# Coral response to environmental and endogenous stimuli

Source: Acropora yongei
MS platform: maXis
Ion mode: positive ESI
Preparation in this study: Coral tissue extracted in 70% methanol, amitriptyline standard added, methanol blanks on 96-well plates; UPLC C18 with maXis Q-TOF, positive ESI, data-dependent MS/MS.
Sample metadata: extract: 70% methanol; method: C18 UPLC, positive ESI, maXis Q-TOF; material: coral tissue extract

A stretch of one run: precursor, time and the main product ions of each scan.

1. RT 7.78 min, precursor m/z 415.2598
m/z, INTENSITY
101.9512, 18
137.0176, 16
140.9592, 11
165.0483, 7
177.0006, 8
194.9349, 14
197.0748, 16
224.9129, 13
268.8970, 17
291.2205, 6
295.1966, 30
296.2070, 14
313.2020, 21
314.2108, 15
319.1879, 14
326.4070, 6
328.8927, 12
331.2146, 71
332.2143, 8
339.2411, 8
369.2417, 12
372.1769, 15
404.3658, 11
413.1979, 13
413.3261, 100

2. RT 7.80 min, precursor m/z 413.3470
m/z, INTENSITY
132.9298, 47
145.0215, 44
150.1225, 41
151.1313, 74
160.9222, 18
179.0586, 51
211.1095, 74
230.9250, 57
245.8195, 31
251.0865, 46
278.9329, 51
279.1589, 53
295.1904, 100
295.2180, 59
296.2105, 58
299.1739, 43
308.8585, 52
310.1715, 59
312.9783, 55
313.2072, 92
324.1673, 53
347.1828, 42
355.2238, 31
360.2452, 51
367.2253, 34
368.2061, 52
369.2073, 44
371.1525, 39
385.2126, 63
388.2536, 39
409.2309, 64

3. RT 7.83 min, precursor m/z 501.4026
m/z, INTENSITY
135.0049, 100
140.9612, 61
144.1118, 64
158.9637, 97
197.0770, 93
219.1004, 62
226.9495, 71
275.1558, 77
291.1586, 87
293.1316, 61
300.8863, 82
303.2349, 61
322.8991, 49
336.8545, 72
337.8853, 72
339.2366, 72
356.8263, 95
358.2224, 64
365.0004, 80
367.8614, 75
390.1763, 26
409.2257, 64
415.3234, 28
429.3052, 38
447.1911, 61
453.2000, 66
467.2202, 36

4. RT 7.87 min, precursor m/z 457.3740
m/z, INTENSITY
100.9929, 71
153.0481, 69
157.0228, 76
247.1004, 76
256.9033, 100
258.0721, 47
267.1505, 64
313.2071, 85
336.8516, 76
342.8723, 63
370.8763, 66
403.3299, 83
416.2375, 68
455.2879, 39

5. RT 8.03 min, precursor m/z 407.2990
m/z, INTENSITY
105.0082, 84
123.0409, 66
149.0224, 92
149.0904, 30
162.9381, 59
184.8923, 63
192.9616, 68
193.0862, 69
200.9520, 92
211.0921, 79
223.0603, 65
236.1010, 61
237.1143, 82
238.1543, 70
251.1275, 79
252.1504, 82
255.0630, 46
264.2020, 49
277.0349, 93
293.1358, 46
293.1733, 58
295.1522, 59
296.1529, 80
297.1429, 100
302.8893, 63
313.1967, 63
318.8325, 70
319.8176, 76
323.2256, 54
348.2962, 82
349.1622, 75
349.2068, 23
367.1948, 54
369.2991, 93

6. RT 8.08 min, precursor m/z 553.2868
m/z, INTENSITY
141.0532, 83
144.0758, 100
158.9584, 52
226.9552, 58
271.1066, 93
277.1530, 75
309.1547, 78
327.1685, 38
334.8481, 74
337.1573, 68
360.8825, 74
369.8486, 48
389.2173, 51
401.2089, 58
402.8889, 64
419.1848, 67
421.2411, 48
439.2342, 39
464.3463, 65
479.3206, 58
506.3213, 52
510.9669, 29
511.8940, 26
520.2353, 45
545.4730, 42
550.3271, 54
551.2846, 57
551.3407, 64
551.3967, 57

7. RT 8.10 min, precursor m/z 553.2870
m/z, INTENSITY
135.0045, 67
155.1001, 68
194.9349, 45
207.0851, 61
239.1306, 59
262.9242, 54
264.9579, 74
265.1296, 45
280.8891, 55
293.9183, 88
307.2534, 100
350.8803, 38
353.1094, 62
365.1971, 48
372.8777, 48
379.7962, 48
381.2870, 71
383.2520, 54
390.8674, 77
395.1916, 48
398.2280, 59
419.1842, 83
420.2198, 48
421.8778, 41
433.2022, 56
441.1458, 70
447.2823, 74
452.7750, 77
463.0126, 59
485.9654, 67
497.2661, 78
518.3432, 83
530.1358, 64
531.2499, 62
546.7836, 28
551.2739, 68

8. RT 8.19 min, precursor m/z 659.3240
m/z, INTENSITY
120.9855, 69
237.1113, 75
247.1006, 71
262.9161, 81
268.9297, 31
294.9377, 66
296.1968, 90
335.2575, 51
336.9213, 92
341.1243, 58
342.9020, 71
352.9433, 59
362.9057, 73
375.2934, 81
388.8813, 56
389.0148, 73
409.9318, 58
410.8833, 73
414.8300, 53
441.9012, 71
465.2492, 49
531.8312, 41
543.8079, 66
554.2534, 100
593.7077, 69
617.3853, 46
639.1690, 47
654.8007, 78
657.3735, 66
657.4515, 66
657.5128, 68

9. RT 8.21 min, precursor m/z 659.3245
m/z, INTENSITY
206.1340, 84
209.1106, 80
216.9209, 69
218.9423, 59
264.9339, 76
287.1327, 47
288.9168, 76
301.1430, 66
303.2084, 77
309.1668, 44
352.1776, 54
352.9212, 43
353.2765, 59
359.2605, 56
369.8888, 60
387.8189, 51
391.1614, 63
403.3066, 49
405.1752, 66
407.1807, 53
409.1187, 57
417.2783, 74
428.2570, 61
430.9052, 57
436.2094, 100
438.8946, 41
466.0184, 60
467.1404, 69
510.8930, 53
543.3584, 51
562.2525, 44
584.3813, 80
597.1028, 74
613.2490, 50
613.7913, 60
619.8114, 63

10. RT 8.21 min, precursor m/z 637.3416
m/z, INTENSITY
158.9617, 17
189.1573, 17
197.0778, 17
226.9528, 29
265.1412, 13
294.9346, 12
296.2383, 13
305.2008, 15
307.1265, 15
309.2018, 15
313.2076, 11
319.1883, 17
328.9112, 14
337.0218, 16
339.1647, 14
365.8922, 21
390.8741, 12
393.0863, 50
394.1006, 21
394.8938, 17
409.2193, 12
416.8353, 16
449.3630, 12
465.2368, 15
469.1298, 18
525.1814, 13
525.2286, 11
526.1924, 35
526.2243, 12
527.1880, 13
553.2097, 13
559.2693, 15
581.2401, 100
582.2484, 46
584.2274, 13
624.2439, 15

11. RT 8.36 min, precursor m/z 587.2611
m/z, INTENSITY
177.0823, 30
243.9411, 31
244.9835, 28
246.9374, 44
249.1565, 40
284.8196, 31
301.2111, 34
307.1953, 29
319.2264, 33
329.2386, 29
336.8913, 34
336.9278, 23
403.3452, 35
407.1633, 23
452.8233, 27
456.7832, 35
461.3457, 32
469.4473, 34
476.8585, 30
482.2036, 32
483.2146, 39
485.2273, 39
493.8344, 35
499.2137, 24
527.2021, 100
528.2156, 31
543.2433, 77
544.2420, 28
544.5727, 28
550.8184, 24
555.2084, 23
560.2374, 36
569.2469, 41
584.4900, 29
584.7114, 26
585.2745, 30

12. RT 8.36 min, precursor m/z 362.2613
m/z, INTENSITY
90.9780, 89
104.9631, 35
158.9636, 78
171.0227, 72
173.0509, 100
181.0772, 94
188.9186, 85
227.0696, 65
230.0580, 69
232.0539, 63
232.1995, 41
233.0858, 74
257.2411, 89
261.1179, 30
265.0982, 59
267.1176, 46
268.3029, 65
308.3300, 35
314.1794, 37
347.1784, 85

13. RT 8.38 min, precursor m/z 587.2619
m/z, INTENSITY
189.0888, 52
209.0673, 62
227.9498, 46
246.9443, 38
261.1476, 78
264.1116, 79
277.1443, 41
301.2046, 40
307.1542, 52
321.2502, 94
335.3014, 83
335.8921, 44
336.9214, 61
337.8719, 45
340.9113, 63
347.1942, 52
347.8546, 41
380.1750, 52
399.1565, 48
454.8002, 43
481.1938, 45
482.2116, 62
483.2137, 85
485.2230, 63
496.1914, 51
499.3953, 71
500.2383, 61
511.2258, 74
515.2519, 50
527.2053, 95
543.2436, 34
544.2455, 100
560.2719, 45
567.4503, 37
570.8071, 41
585.3676, 65

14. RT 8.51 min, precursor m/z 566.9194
m/z, INTENSITY
109.1020, 10
158.9614, 20
207.0556, 5
209.0765, 12
209.1456, 5
226.9547, 100
228.9612, 8
251.1284, 5
277.1916, 18
294.9353, 16
296.1567, 10
322.8618, 10
381.3183, 16
382.8349, 8
401.2199, 9
405.1521, 6
411.1873, 9
428.2292, 23
435.2591, 9
438.2995, 10
450.2377, 10
467.2921, 13
535.2853, 8
565.3301, 10

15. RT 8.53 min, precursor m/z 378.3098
m/z, INTENSITY
109.1084, 100
158.9824, 63
191.0679, 57
220.1757, 55
223.0406, 67
256.8792, 92
267.2756, 43
269.2640, 67
313.2052, 57
341.2987, 57
342.3105, 85
356.8892, 98
359.2429, 80
376.2172, 80
378.3071, 72

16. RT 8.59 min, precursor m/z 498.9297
m/z, INTENSITY
97.0348, 14
139.9902, 15
140.9715, 12
158.9641, 40
164.1501, 13
173.1199, 20
196.1072, 10
226.9179, 11
226.9524, 100
227.7821, 13
246.9481, 14
256.2157, 11
262.9201, 16
267.1190, 13
269.1428, 14
294.9496, 14
312.2158, 13
323.2302, 16
341.1802, 20
343.1906, 11
352.1148, 14
354.0969, 13
356.3099, 15
359.1933, 13
361.1649, 15
361.2595, 14
361.6568, 13
363.2178, 10
363.2671, 12
386.9109, 11
465.2378, 10
481.2082, 9
496.2593, 9
496.8181, 12
497.2839, 12
497.3461, 10

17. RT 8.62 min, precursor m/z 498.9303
m/z, INTENSITY
120.9899, 17
123.0387, 15
158.9631, 55
170.9945, 15
226.9516, 100
243.9470, 16
252.0367, 8
269.2922, 10
279.8844, 12
294.9556, 15
295.9435, 20
298.9124, 13
306.8962, 14
315.1723, 12
341.1757, 15
342.1765, 14
348.1590, 16
361.1147, 15
362.9286, 16
363.1485, 11
365.1994, 11
375.2512, 10
381.1923, 17
386.8668, 13
390.8463, 11
397.2660, 9
403.8581, 9
406.2693, 14
407.2045, 9
413.2711, 14
422.8826, 10
433.8224, 10
437.1324, 10
451.2124, 9
455.1440, 9
497.2781, 10

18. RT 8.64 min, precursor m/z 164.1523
m/z, INTENSITY
103.0494, 16
107.0742, 15
119.0580, 7
119.0732, 21
120.0807, 40
121.0949, 17
132.0662, 8
134.0948, 100
135.0793, 5
135.1057, 71
135.8646, 14
135.9597, 6
136.1053, 10
137.0852, 7
148.1138, 23
149.1179, 32
150.1226, 16
150.1640, 7
157.0129, 13

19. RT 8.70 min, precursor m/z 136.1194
m/z, INTENSITY
90.0430, 7
93.0553, 11
104.0519, 9
106.0660, 19
107.0781, 6
117.0686, 9
120.0800, 35
121.0884, 100
121.1366, 7
122.0901, 9
134.0929, 11

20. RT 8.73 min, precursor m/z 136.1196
m/z, INTENSITY
93.0570, 10
103.0512, 7
106.0634, 24
107.0742, 11
118.0653, 9
120.0793, 45
120.1264, 8
121.0876, 100
122.0911, 16
123.0627, 5
125.0799, 11
129.0574, 6
134.0969, 24

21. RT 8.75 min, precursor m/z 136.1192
m/z, INTENSITY
91.0616, 16
93.0551, 10
94.0619, 15
98.1235, 4
106.0644, 60
107.0689, 15
118.0620, 12
118.0999, 15
119.0721, 14
120.0811, 68
121.0879, 100
122.0852, 26
134.0958, 21

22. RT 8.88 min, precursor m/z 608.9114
m/z, INTENSITY
132.9877, 13
153.0143, 20
158.9621, 15
200.9555, 100
201.9539, 15
231.1860, 11
249.1705, 13
251.0874, 9
251.1252, 15
268.9396, 13
270.9711, 20
285.2547, 8
289.0893, 16
293.1778, 16
301.8867, 9
320.8589, 12
336.9253, 17
348.9850, 17
360.8852, 10
362.9335, 13
364.8127, 8
382.3238, 24
390.8868, 16
401.2200, 11
421.2688, 10
439.3586, 9
462.8629, 19
478.2225, 14
510.3546, 22
534.8389, 13
563.5665, 8
598.7930, 11
606.4976, 12
606.8652, 12
607.3261, 17
607.4092, 13

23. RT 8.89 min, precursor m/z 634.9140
m/z, INTENSITY
158.9620, 17
160.9680, 13
226.9517, 100
228.9548, 13
277.1746, 10
319.1495, 15
329.9229, 19
333.9330, 12
362.8799, 11
362.9220, 21
428.9867, 11
449.8191, 7
452.8675, 11
458.8376, 11
471.1022, 12
475.9743, 20
477.8301, 14
479.8029, 13
490.7852, 16
527.8421, 9
575.8495, 14
579.2597, 12
580.8079, 13
587.4649, 14
597.1957, 15
630.9002, 6
632.3958, 11
633.3520, 16

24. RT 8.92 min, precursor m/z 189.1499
m/z, INTENSITY
100.9431, 11
117.0687, 17
118.9669, 5
128.9628, 10
131.9657, 11
134.0961, 100
147.1046, 10
149.1189, 57
158.0972, 23
159.0947, 15
160.1033, 15
173.1169, 8
181.8713, 14
182.9087, 11

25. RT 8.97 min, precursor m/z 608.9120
m/z, INTENSITY
91.0560, 17
105.0713, 19
138.0654, 20
140.9638, 17
154.1678, 16
187.1422, 12
200.9538, 100
213.1528, 22
226.9597, 20
229.1920, 14
235.1293, 21
249.1576, 14
253.1022, 19
253.1528, 17
268.9294, 15
281.0605, 17
283.2703, 14
284.1787, 18
310.9182, 15
324.2314, 14
334.2412, 14
336.9325, 13
354.9384, 15
439.3397, 13
441.3025, 15
471.4117, 17
506.1660, 16
506.3944, 21
520.3366, 14
540.8271, 13
541.7763, 15
545.4420, 19
576.4066, 13
605.4805, 20
606.3427, 13
607.2938, 17

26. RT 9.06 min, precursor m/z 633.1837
m/z, INTENSITY
137.0642, 6
144.9832, 8
158.9622, 46
158.9992, 17
209.1420, 13
226.9514, 100
227.1661, 6
227.2578, 8
243.7738, 7
244.9716, 12
277.1708, 17
294.9275, 14
295.1566, 10
329.2394, 15
333.1292, 12
340.3676, 13
343.2191, 17
353.9161, 16
362.9269, 18
363.9225, 16
406.1770, 15
424.3448, 11
479.8631, 8
498.3570, 8
502.8722, 5
543.2512, 11
547.4852, 13
558.4125, 10
578.3107, 17
627.9831, 11
630.4193, 11
631.4402, 12

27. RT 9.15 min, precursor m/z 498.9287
m/z, INTENSITY
158.9651, 100
159.2001, 7
161.0142, 13
162.9433, 9
172.1127, 12
191.1083, 11
194.9295, 9
224.9310, 13
226.8543, 11
226.9500, 44
227.2171, 6
229.0598, 10
232.9285, 9
237.1144, 15
263.0840, 11
294.9412, 16
308.9671, 12
350.1634, 7
361.1979, 14
366.2231, 15
425.2431, 8
432.2734, 10
469.3363, 9
496.2933, 5
497.2026, 9
497.4156, 10

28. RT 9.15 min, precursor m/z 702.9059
m/z, INTENSITY
158.9679, 7
159.9694, 9
161.1167, 9
197.9671, 10
197.9867, 5
226.9510, 100
227.9488, 18
228.9574, 8
263.1195, 10
294.9431, 11
295.9401, 7
298.0047, 4
327.1843, 8
362.9238, 13
363.9415, 9
365.8652, 4
372.8915, 9
373.2337, 3
389.1837, 8
419.8512, 7
420.8958, 7
430.9296, 10
451.8932, 6
457.3332, 6
461.7574, 6
491.3753, 6
498.8326, 8
498.9170, 7
501.3471, 8
513.4012, 9
664.3741, 10
699.4246, 5
700.4460, 4

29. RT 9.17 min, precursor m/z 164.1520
m/z, INTENSITY
95.0725, 19
105.0573, 21
106.0613, 15
107.0371, 5
107.0742, 10
108.0774, 15
115.0513, 17
119.0626, 14
120.0830, 41
121.0886, 13
121.1105, 16
123.0985, 13
131.0757, 18
132.0870, 17
133.0724, 15
134.0959, 93
135.1033, 100
136.1089, 22
136.9643, 6
146.0782, 15
146.0951, 16
147.1047, 10
148.1120, 51
149.1214, 34

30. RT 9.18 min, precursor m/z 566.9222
m/z, INTENSITY
123.0808, 9
158.9628, 43
200.9524, 12
226.9519, 100
227.0195, 11
227.8990, 4
227.9543, 9
230.9405, 10
235.1239, 10
242.9143, 11
291.1600, 9
294.9417, 8
297.0200, 14
305.1663, 11
336.9292, 9
362.9366, 5
365.0896, 10
367.0887, 17
383.9644, 8
393.0414, 15
453.2402, 11
458.4922, 16
460.1515, 9
486.7680, 10
521.3693, 4
547.4255, 4
565.3718, 8
